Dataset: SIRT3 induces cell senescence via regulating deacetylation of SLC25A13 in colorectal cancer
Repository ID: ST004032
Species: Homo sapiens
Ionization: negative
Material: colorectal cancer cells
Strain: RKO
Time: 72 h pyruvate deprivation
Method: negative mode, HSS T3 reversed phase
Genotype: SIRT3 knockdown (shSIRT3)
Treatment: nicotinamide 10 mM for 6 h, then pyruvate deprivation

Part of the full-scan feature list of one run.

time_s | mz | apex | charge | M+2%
87 | 145.0851 | 1.7e5 | - | -
87 | 427.9817 | 1.7e5 | - | -
88 | 226.9771 | 6.8e5 | - | -
88 | 217.8819 | 4.3e5 | - | -
88 | 103.0017 | 2.4e5 | - | -
88 | 83.0232 | 1.7e5 | - | -
89 | 132.8660 | 7.6e5 | - | -
89 | 134.8632 | 5.1e5 | - | -
89 | 147.0474 | 4.7e5 | - | -
89 | 239.0759 | 2.7e5 | - | -
89 | 224.9978 | 2.6e5 | - | -
89 | 144.0284 | 2.4e5 | - | -
89 | 308.8837 | 2.2e5 | - | -
89 | 141.9107 | 2.1e5 | - | -
89 | 252.0267 | 2.1e5 | - | -
89 | 143.0442 | 2.1e5 | - | -
89 | 211.8921 | 2.0e5 | - | -
89 | 236.0317 | 1.9e5 | - | -
89 | 268.9585 | 1.7e5 | - | -
89 | 172.9840 | 1.7e5 | - | -
90 | 208.9817 | 1.7e6 | - | -
90 | 116.0334 | 1.7e6 | - | -
90 | 157.8612 | 9.0e5 | - | -
90 | 89.0493 | 9.0e5 | - | -
90 | 159.8582 | 6.2e5 | - | -
90 | 258.0585 | 4.4e5 | - | -
90 | 193.0338 | 2.5e5 | - | -
90 | 301.9346 | 2.4e5 | - | -
90 | 235.9404 | 2.3e5 | - | -
90 | 413.0345 | 2.3e5 | - | -
90 | 427.0031 | 2.2e5 | - | -
90 | 300.9613 | 1.9e5 | - | -
90 | 149.0226 | 1.7e5 | - | -
91 | 334.0321 | 1.5e6 | - | -
91 | 290.0424 | 9.7e5 | - | -
91 | 396.0443 | 6.8e5 | - | -
91 | 399.0445 | 4.3e5 | - | -
91 | 249.8647 | 4.2e5 | - | -
91 | 614.1608 | 3.8e5 | - | -
91 | 216.8926 | 3.8e5 | - | -
91 | 251.8618 | 3.8e5 | - | -
91 | 225.9137 | 3.8e5 | - | -
91 | 641.1140 | 2.4e5 | - | -
91 | 88.0103 | 2.3e5 | - | -
91 | 417.9526 | 2.3e5 | - | -
91 | 695.9673 | 2.3e5 | - | -
92 | 391.0528 | 6.4e5 | - | -
92 | 166.0162 | 5.6e5 | - | -
92 | 192.0320 | 5.0e5 | - | -
92 | 629.0564 | 4.7e5 | - | -
92 | 267.9432 | 4.2e5 | - | -
92 | 519.0838 | 3.2e5 | - | -
92 | 125.8712 | 3.1e5 | - | -
92 | 190.9480 | 2.1e5 | - | -
92 | 162.9552 | 2.0e5 | - | -
92 | 131.0695 | 1.9e5 | - | -
92 | 258.9956 | 1.9e5 | - | -
93 | 214.8956 | 6.4e5 | - | -
93 | 180.9192 | 3.9e5 | - | -
93 | 265.9582 | 2.7e5 | - | -
93 | 343.9796 | 2.6e5 | - | -
93 | 275.8881 | 2.5e5 | - | -
93 | 380.0142 | 2.5e5 | - | -
93 | 203.0408 | 2.1e5 | - | -
93 | 240.9193 | 1.9e5 | - | -
93 | 278.9797 | 7.2e5 | - | -
93 | 189.8564 | 6.3e5 | - | -
93 | 174.0003 | 6.2e5 | - | -
93 | 189.0323 | 5.2e5 | - | -
93 | 158.0134 | 2.6e5 | - | -
93 | 299.9537 | 2.3e5 | - | -
93 | 127.0382 | 2.1e5 | - | -
93 | 202.0705 | 2.1e5 | - | -
93 | 181.9455 | 2.0e5 | - | -
94 | 148.0610 | 3.2e5 | - | -
94 | 935.1359 | 2.9e5 | - | -
94 | 537.0646 | 2.9e5 | - | -
94 | 229.0471 | 2.8e5 | - | -
94 | 322.1131 | 2.7e5 | - | -
94 | 263.0074 | 2.7e5 | - | -
94 | 279.9125 | 2.1e5 | - | -
94 | 550.0108 | 1.9e5 | - | -
95 | 190.0163 | 1.7e6 | - | -
95 | 112.0385 | 1.7e6 | - | -
95 | 148.9783 | 1.4e6 | - | -
95 | 275.0873 | 1.3e6 | - | -
95 | 187.8593 | 8.3e5 | - | -
95 | 180.9157 | 7.2e5 | - | -
95 | 269.0243 | 5.2e5 | - | -
95 | 243.0263 | 3.2e5 | - | -
95 | 380.0485 | 2.8e5 | - | -
95 | 247.9755 | 2.5e5 | - | -
95 | 176.9233 | 2.0e5 | - | -
96 | 332.9596 | 6.4e5 | - | -
96 | 328.0781 | 6.0e5 | - | -
96 | 234.9743 | 6.0e5 | - | -
96 | 217.0105 | 4.9e5 | - | -
96 | 119.9451 | 3.9e5 | - | -
96 | 203.0658 | 3.3e5 | - | -
96 | 268.9512 | 3.1e5 | - | -
